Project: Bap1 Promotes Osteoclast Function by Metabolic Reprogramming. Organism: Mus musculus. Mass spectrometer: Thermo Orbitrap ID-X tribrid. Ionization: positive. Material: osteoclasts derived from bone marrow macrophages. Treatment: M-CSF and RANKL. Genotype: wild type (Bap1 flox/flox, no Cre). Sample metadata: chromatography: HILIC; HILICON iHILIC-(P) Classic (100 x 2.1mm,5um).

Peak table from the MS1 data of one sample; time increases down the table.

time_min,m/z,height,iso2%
13.07,460.837,5.1e3,-
13.07,125.038,4.4e3,-
13.07,518.840,4.0e3,-
13.07,198.185,3.5e3,-
13.10,198.953,8.0e4,-
13.10,83.060,3.9e4,-
13.10,194.085,1.1e4,-
13.10,281.948,4.2e3,-
13.10,132.121,4.1e3,-
13.13,147.984,6.8e3,-
13.13,165.114,6.7e3,-
13.13,234.206,6.3e3,-
13.13,123.057,5.5e3,-
13.13,171.076,3.7e3,-
13.13,254.175,3.7e3,-
13.13,159.067,3.5e3,-
13.16,188.176,9.4e4,-
13.16,136.062,6.4e4,-
13.16,114.066,6.3e4,-
13.16,176.093,6.2e4,-
13.16,100.024,6.5e3,-
13.16,206.154,6.4e3,-
13.16,318.300,5.8e3,-
13.16,432.238,4.1e3,-
13.20,126.077,9.9e3,-
13.20,101.035,3.9e3,-
13.23,146.980,1.3e5,-
13.26,138.091,1.8e5,-
13.26,92.037,9.7e4,-
13.26,87.067,4.8e3,-
13.26,277.199,4.5e3,-
13.29,144.981,1.3e4,-
13.29,302.884,4.6e3,-
13.29,382.903,3.6e3,-
13.32,202.925,8.8e3,-
13.36,136.062,5.6e4,-
13.36,173.479,1.2e4,-
13.36,137.107,4.5e3,-
13.36,220.133,3.8e3,-
13.36,99.044,3.6e3,-
